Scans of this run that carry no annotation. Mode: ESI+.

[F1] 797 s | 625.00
mz_array: [284.295, 366.374, 367.377, 285.299, 441.298, 279.094, 201.047, 442.301, 149.024, 474.392, 100.076]
intensity_array: [1000, 932, 235, 191, 186, 47, 47, 46, 45, 39, 33]

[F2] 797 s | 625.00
mz_array: [284.295, 366.373, 441.298, 367.377, 285.299, 279.094, 149.024, 201.046, 442.301, 474.393, 100.076]
intensity_array: [1000, 961, 280, 246, 190, 85, 82, 75, 70, 60, 56]

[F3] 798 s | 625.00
mz_array: [284.295, 366.373, 441.297, 367.377, 285.298, 149.023, 279.094, 201.047, 442.301, 100.076, 474.392, 227.202, 117.092, 175.134]
intensity_array: [1000, 996, 532, 235, 192, 171, 148, 147, 132, 106, 96, 58, 57, 50]

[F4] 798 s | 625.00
mz_array: [366.374, 441.299, 284.295, 149.024, 201.047, 279.094, 100.076, 442.302, 367.378, 285.299, 227.202, 117.091, 474.393, 522.346]
intensity_array: [1000, 986, 917, 347, 321, 304, 249, 237, 221, 165, 151, 143, 131, 125]

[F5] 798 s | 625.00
mz_array: [441.298, 366.373, 284.295, 279.094, 201.047, 149.024, 100.076, 442.301, 227.201, 117.091, 175.134, 621.432, 443.332, 501.378]
intensity_array: [1000, 485, 432, 410, 398, 349, 269, 265, 183, 168, 158, 144, 130, 125]

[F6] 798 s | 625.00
mz_array: [441.298, 279.094, 201.047, 149.023, 100.076, 366.373, 442.301, 621.433, 227.201, 284.296, 117.091, 175.133, 501.378, 603.316]
intensity_array: [1000, 446, 425, 367, 302, 283, 241, 229, 211, 182, 175, 171, 153, 148]

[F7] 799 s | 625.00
mz_array: [441.298, 201.047, 279.094, 149.023, 621.432, 100.076, 442.301, 366.373, 227.201, 117.091, 175.133, 501.378, 603.317, 443.332]
intensity_array: [1000, 540, 526, 394, 345, 339, 260, 247, 241, 207, 199, 189, 182, 161]

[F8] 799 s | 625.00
mz_array: [441.298, 279.093, 201.047, 621.432, 149.023, 100.076, 227.201, 366.373, 117.091, 442.301, 175.134, 501.378, 603.315, 443.334]
intensity_array: [1000, 634, 620, 476, 420, 376, 292, 252, 251, 235, 227, 219, 209, 178]

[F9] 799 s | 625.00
mz_array: [441.298, 621.433, 279.094, 201.046, 149.023, 100.076, 227.201, 117.091, 366.373, 175.133, 603.315, 442.302, 501.378, 622.437]
intensity_array: [1000, 614, 567, 565, 450, 376, 309, 281, 264, 245, 241, 239, 230, 190]

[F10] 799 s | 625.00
mz_array: [441.298, 621.433, 201.047, 279.093, 149.023, 100.076, 227.201, 117.092, 175.133, 442.303, 603.317, 622.437, 501.377, 443.333]
intensity_array: [1000, 715, 632, 627, 537, 414, 393, 320, 271, 248, 242, 230, 219, 208]

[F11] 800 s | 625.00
mz_array: [441.298, 621.432, 279.094, 149.024, 201.047, 227.201, 100.076, 117.091, 175.134, 501.377, 442.303, 622.437, 603.315, 443.333]
intensity_array: [1000, 720, 611, 606, 596, 454, 397, 285, 282, 259, 252, 228, 221, 193]

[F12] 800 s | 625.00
mz_array: [441.298, 621.432, 201.047, 279.094, 227.201, 149.023, 100.076, 117.091, 175.133, 442.302, 622.436, 501.377, 603.317, 233.175]
intensity_array: [1000, 750, 598, 592, 550, 515, 414, 301, 272, 255, 253, 249, 235, 199]

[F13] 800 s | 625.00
mz_array: [441.298, 621.433, 201.046, 149.023, 279.094, 227.201, 100.076, 117.091, 175.133, 501.377, 603.315, 622.435, 442.302, 233.176]
intensity_array: [1000, 798, 642, 617, 596, 589, 463, 312, 281, 279, 257, 250, 237, 202]

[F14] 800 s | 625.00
mz_array: [441.298, 621.432, 201.047, 279.094, 149.024, 227.201, 100.076, 117.091, 175.133, 501.377, 622.435, 603.317, 442.301, 233.175]
intensity_array: [1000, 803, 586, 582, 562, 537, 401, 282, 264, 259, 251, 227, 212, 212]

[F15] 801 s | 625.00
mz_array: [441.298, 621.433, 149.024, 227.201, 201.047, 279.094, 100.076, 622.436, 603.316, 117.091, 501.377, 442.302, 175.133, 443.333]
intensity_array: [1000, 944, 565, 553, 538, 530, 412, 309, 299, 288, 261, 240, 237, 227]

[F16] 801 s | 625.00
mz_array: [621.433, 441.298, 201.047, 279.094, 149.024, 227.201, 100.076, 622.437, 117.091, 501.378, 175.134, 603.316, 327.254, 493.350]
intensity_array: [1000, 820, 558, 524, 492, 490, 352, 339, 270, 255, 241, 236, 235, 233]

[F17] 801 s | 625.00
mz_array: [621.433, 441.298, 227.201, 201.047, 279.094, 149.024, 622.437, 327.255, 493.350, 100.076, 603.315, 501.378, 117.092, 442.302]
intensity_array: [1000, 685, 438, 410, 399, 387, 353, 279, 278, 265, 213, 210, 186, 169]

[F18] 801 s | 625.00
mz_array: [621.434, 441.298, 227.201, 622.437, 279.094, 201.047, 327.254, 493.350, 149.024, 100.076, 603.316, 501.378, 117.091, 442.302]
intensity_array: [1000, 527, 407, 355, 307, 298, 286, 277, 266, 192, 178, 172, 145, 131]

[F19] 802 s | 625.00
mz_array: [621.434, 227.201, 441.298, 622.438, 327.253, 279.094, 201.047, 493.351, 149.023, 501.377, 603.315, 100.076, 117.091, 615.580]
intensity_array: [1000, 401, 373, 361, 316, 281, 278, 270, 203, 177, 141, 139, 100, 98]

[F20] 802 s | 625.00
mz_array: [621.434, 227.201, 622.438, 441.298, 327.253, 201.047, 493.350, 279.094, 149.024, 501.377, 603.315, 100.076, 615.581, 175.133]
intensity_array: [1000, 341, 325, 288, 275, 226, 220, 203, 154, 146, 135, 109, 91, 77]

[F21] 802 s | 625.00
mz_array: [621.434, 622.437, 227.201, 327.253, 441.298, 201.047, 279.094, 493.350, 501.376, 603.315, 149.023, 100.076, 615.580, 623.441]
intensity_array: [1000, 352, 296, 254, 236, 196, 183, 181, 140, 121, 118, 104, 82, 67]

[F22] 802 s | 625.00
mz_array: [621.434, 622.438, 227.201, 327.253, 441.299, 279.094, 201.047, 501.378, 493.350, 603.316, 149.023, 100.076, 623.439, 615.580]
intensity_array: [1000, 357, 257, 195, 190, 179, 173, 128, 126, 104, 90, 89, 79, 74]

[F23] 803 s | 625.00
mz_array: [621.434, 622.437, 227.201, 327.253, 441.299, 279.094, 201.047, 501.376, 603.315, 149.024, 100.076, 615.579, 493.350, 623.441]
intensity_array: [1000, 341, 213, 162, 157, 151, 146, 114, 107, 86, 80, 73, 72, 70]

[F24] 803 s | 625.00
mz_array: [621.433, 622.437, 227.201, 201.047, 279.094, 441.298, 327.253, 501.377, 100.076, 603.314, 149.024, 623.440, 615.580, 175.133]
intensity_array: [1000, 339, 218, 168, 168, 144, 133, 111, 96, 83, 81, 73, 73, 51]

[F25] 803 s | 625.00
mz_array: [621.434, 622.437, 227.201, 279.094, 201.047, 441.298, 327.254, 100.076, 501.377, 603.315, 149.023, 623.440, 615.581, 117.091]
intensity_array: [1000, 351, 252, 168, 154, 131, 114, 97, 88, 78, 77, 75, 67, 61]

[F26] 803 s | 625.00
mz_array: [621.434, 622.437, 227.201, 279.094, 201.047, 441.298, 327.253, 100.076, 501.377, 149.023, 623.438, 175.133, 603.315, 117.091]
intensity_array: [1000, 356, 356, 193, 171, 125, 116, 109, 72, 67, 67, 64, 63, 61]

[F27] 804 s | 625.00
mz_array: [621.434, 227.201, 622.437, 201.047, 279.094, 100.076, 441.298, 327.253, 623.440, 175.133, 117.092, 149.024, 501.377, 228.204]
intensity_array: [1000, 458, 346, 190, 184, 124, 110, 104, 73, 70, 70, 68, 67, 64]

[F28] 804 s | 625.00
mz_array: [621.433, 227.201, 622.437, 279.094, 201.046, 100.076, 327.253, 441.297, 228.204, 623.440, 149.023, 117.091, 175.132, 233.176]
intensity_array: [1000, 535, 335, 190, 185, 143, 123, 92, 77, 68, 65, 63, 55, 54]

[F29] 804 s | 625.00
mz_array: [621.433, 227.200, 622.437, 279.094, 201.047, 100.076, 327.254, 228.204, 441.298, 149.024, 623.439, 117.092, 175.134, 443.333]
intensity_array: [1000, 538, 354, 201, 200, 137, 128, 79, 79, 75, 74, 67, 66, 55]

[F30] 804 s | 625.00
mz_array: [621.433, 227.201, 622.437, 201.047, 279.093, 327.253, 100.076, 623.440, 228.204, 441.298, 149.023, 117.091, 175.134, 545.403]
intensity_array: [1000, 488, 360, 169, 166, 125, 107, 72, 65, 60, 57, 56, 53, 44]

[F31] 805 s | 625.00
mz_array: [621.433, 227.201, 622.437, 279.094, 201.046, 327.253, 100.077, 623.440, 228.204, 149.024, 441.299, 117.091, 175.133, 545.403]
intensity_array: [1000, 369, 353, 154, 146, 132, 99, 80, 56, 55, 54, 45, 43, 43]

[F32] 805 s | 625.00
mz_array: [621.433, 622.437, 227.201, 201.047, 327.253, 279.093, 100.076, 623.440, 441.299, 149.023, 545.402, 175.134, 117.090, 228.205]
intensity_array: [1000, 354, 267, 129, 126, 125, 98, 74, 47, 47, 43, 43, 39, 39]

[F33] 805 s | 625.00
mz_array: [621.433, 622.437, 227.201, 201.046, 279.094, 327.253, 100.076, 623.440, 545.403, 117.091, 441.299, 228.204, 149.023, 443.335]
intensity_array: [1000, 348, 260, 146, 136, 134, 91, 74, 48, 44, 44, 39, 38, 38]

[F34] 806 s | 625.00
mz_array: [621.433, 622.437, 227.201, 327.253, 201.046, 279.094, 100.076, 623.439, 441.299, 545.402, 175.133, 149.023, 443.335, 117.091]
intensity_array: [1000, 346, 278, 132, 129, 125, 96, 71, 48, 46, 43, 41, 40, 40]

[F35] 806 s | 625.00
mz_array: [621.433, 227.201, 622.437, 327.253, 279.093, 201.046, 100.076, 623.440, 228.204, 545.402, 117.091, 175.133, 443.334, 149.024]
intensity_array: [1000, 366, 356, 139, 133, 130, 100, 74, 54, 48, 41, 38, 38, 35]

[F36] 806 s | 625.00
mz_array: [621.433, 227.201, 622.437, 201.046, 279.093, 100.076, 327.253, 228.204, 545.402, 623.440, 443.334, 117.091, 175.133, 441.300]
intensity_array: [1000, 760, 337, 188, 183, 144, 144, 117, 76, 72, 58, 52, 50, 44]

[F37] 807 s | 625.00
mz_array: [621.434, 227.201, 622.438, 279.094, 201.047, 100.076, 327.253, 228.204, 545.403, 117.091, 175.133, 623.440, 441.299, 233.176]
intensity_array: [1000, 917, 345, 263, 241, 166, 143, 126, 90, 72, 67, 65, 55, 55]

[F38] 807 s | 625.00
mz_array: [227.201, 621.435, 622.438, 279.094, 201.047, 100.076, 228.205, 327.255, 545.404, 117.091, 175.134, 443.334, 623.442, 457.351]
intensity_array: [1000, 954, 308, 297, 292, 177, 155, 147, 104, 81, 75, 69, 66, 58]

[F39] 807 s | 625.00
mz_array: [227.201, 621.433, 201.047, 279.094, 622.439, 100.076, 545.403, 327.254, 228.204, 117.091, 443.334, 175.133, 457.351, 441.299]
intensity_array: [1000, 980, 358, 351, 336, 239, 141, 136, 135, 108, 94, 92, 79, 75]

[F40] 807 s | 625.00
mz_array: [621.434, 227.201, 279.094, 201.047, 622.437, 100.076, 327.254, 545.403, 117.091, 228.204, 175.134, 443.333, 457.350, 623.440]
intensity_array: [1000, 780, 394, 387, 344, 250, 155, 146, 108, 103, 100, 88, 86, 75]

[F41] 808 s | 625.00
mz_array: [621.433, 227.201, 279.094, 201.047, 622.437, 100.076, 327.255, 545.403, 117.091, 175.133, 443.334, 228.204, 457.349, 233.175]
intensity_array: [1000, 709, 390, 380, 322, 277, 159, 156, 109, 100, 99, 92, 71, 69]

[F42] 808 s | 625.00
mz_array: [621.434, 227.201, 279.093, 201.047, 622.437, 100.076, 327.254, 545.402, 117.092, 228.204, 175.134, 443.335, 457.351, 623.440]
intensity_array: [1000, 757, 408, 401, 341, 259, 176, 155, 115, 107, 96, 89, 87, 86]

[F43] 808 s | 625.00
mz_array: [227.201, 621.434, 201.047, 279.094, 622.437, 100.076, 327.253, 545.402, 228.204, 117.092, 175.132, 443.333, 589.431, 457.352]
intensity_array: [1000, 932, 452, 400, 310, 254, 171, 149, 139, 115, 94, 84, 78, 72]

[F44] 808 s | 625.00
mz_array: [227.201, 621.433, 201.047, 279.094, 622.437, 100.076, 228.205, 327.254, 545.403, 117.091, 175.133, 443.336, 457.349, 589.429]
intensity_array: [1000, 765, 332, 326, 270, 210, 150, 141, 116, 87, 79, 78, 74, 61]

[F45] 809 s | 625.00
mz_array: [227.201, 621.434, 279.093, 201.047, 622.437, 100.076, 228.205, 327.254, 545.403, 117.092, 175.133, 589.430, 443.336, 457.351]
intensity_array: [1000, 625, 256, 250, 187, 176, 138, 124, 91, 77, 75, 72, 68, 54]

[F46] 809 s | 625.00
mz_array: [227.201, 621.434, 279.094, 201.047, 100.076, 622.438, 228.205, 327.253, 117.091, 545.403, 175.133, 457.348, 443.334, 589.428]
intensity_array: [1000, 506, 259, 256, 177, 172, 143, 106, 83, 74, 71, 65, 62, 60]

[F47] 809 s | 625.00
mz_array: [227.201, 621.433, 279.094, 201.047, 100.076, 622.437, 228.204, 327.254, 117.091, 98.985, 175.133, 457.346, 545.403, 589.430]
intensity_array: [1000, 486, 254, 250, 203, 156, 140, 121, 100, 91, 87, 81, 77, 77]

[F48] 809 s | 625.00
mz_array: [227.201, 621.434, 279.094, 201.047, 100.076, 98.985, 457.346, 622.438, 327.254, 228.204, 117.092, 589.430, 175.133, 210.149]
intensity_array: [1000, 542, 375, 362, 244, 195, 164, 156, 156, 133, 131, 122, 121, 113]

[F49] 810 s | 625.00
mz_array: [227.201, 279.094, 201.047, 621.434, 98.984, 100.076, 457.346, 327.253, 589.430, 117.092, 175.134, 622.437, 210.150, 228.204]
intensity_array: [1000, 657, 619, 559, 362, 349, 301, 192, 186, 175, 168, 162, 144, 127]

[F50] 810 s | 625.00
mz_array: [227.201, 279.094, 201.047, 98.985, 621.433, 100.076, 457.345, 117.091, 589.429, 327.254, 175.132, 443.335, 233.175, 210.148]
intensity_array: [1000, 772, 701, 699, 490, 485, 479, 258, 247, 239, 211, 165, 150, 141]

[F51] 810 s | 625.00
mz_array: [227.201, 98.984, 279.094, 201.047, 100.076, 457.344, 621.433, 117.091, 175.134, 589.430, 327.254, 233.175, 443.335, 527.359]
intensity_array: [1000, 760, 729, 696, 497, 489, 329, 280, 262, 253, 250, 174, 171, 161]

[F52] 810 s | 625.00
mz_array: [227.201, 98.984, 201.047, 279.094, 100.076, 457.345, 117.092, 589.429, 621.432, 175.133, 327.254, 233.175, 228.205, 443.334]
intensity_array: [1000, 610, 593, 575, 399, 382, 249, 232, 224, 217, 191, 156, 145, 144]

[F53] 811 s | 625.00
mz_array: [227.201, 279.094, 201.047, 98.985, 100.076, 457.346, 117.091, 589.429, 175.133, 621.432, 327.254, 228.205, 233.175, 443.336]
intensity_array: [1000, 470, 461, 338, 291, 246, 172, 159, 156, 145, 130, 127, 112, 104]

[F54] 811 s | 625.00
mz_array: [227.201, 279.094, 201.047, 100.076, 98.984, 117.092, 457.346, 589.430, 228.204, 175.134, 327.254, 621.432, 439.376, 233.176]
intensity_array: [1000, 419, 417, 259, 193, 161, 154, 147, 146, 141, 114, 109, 99, 97]

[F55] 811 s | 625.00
mz_array: [227.201, 279.094, 201.047, 100.076, 228.204, 117.092, 175.133, 589.431, 327.254, 457.348, 98.984, 233.177, 621.432, 443.337]
intensity_array: [1000, 361, 351, 222, 142, 137, 125, 121, 120, 110, 106, 97, 96, 87]

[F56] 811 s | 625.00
mz_array: [227.201, 201.046, 279.093, 100.076, 117.091, 228.204, 589.429, 327.253, 175.133, 233.176, 621.430, 527.359, 439.377, 443.335]
intensity_array: [1000, 340, 320, 244, 152, 128, 126, 112, 110, 101, 88, 87, 73, 72]

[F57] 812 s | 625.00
mz_array: [227.201, 201.047, 279.094, 100.076, 117.091, 589.430, 327.254, 175.133, 228.205, 527.359, 233.174, 621.432, 443.336, 439.377]
intensity_array: [1000, 406, 399, 270, 180, 162, 153, 151, 132, 115, 107, 102, 89, 87]

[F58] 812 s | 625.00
mz_array: [227.201, 279.094, 201.047, 100.076, 117.092, 327.254, 589.430, 175.134, 233.176, 527.359, 621.430, 228.205, 443.336, 457.351]
intensity_array: [1000, 572, 553, 412, 249, 239, 225, 224, 190, 172, 138, 125, 121, 114]

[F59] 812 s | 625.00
mz_array: [227.201, 201.047, 279.094, 100.076, 327.254, 117.092, 589.429, 175.134, 527.359, 195.116, 233.176, 621.429, 443.335, 457.351]
intensity_array: [1000, 886, 847, 561, 399, 384, 361, 353, 319, 290, 231, 196, 195, 166]

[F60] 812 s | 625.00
mz_array: [279.094, 201.047, 227.201, 100.076, 195.115, 327.254, 175.133, 117.091, 527.358, 589.429, 233.175, 457.351, 443.334, 133.086]
intensity_array: [1000, 993, 766, 686, 560, 483, 423, 398, 365, 361, 276, 214, 209, 208]

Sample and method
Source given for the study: cover crops
This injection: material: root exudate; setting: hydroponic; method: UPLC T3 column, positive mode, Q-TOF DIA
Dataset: CoverCrop RootExudates LCMS/MS DIA
MassIVE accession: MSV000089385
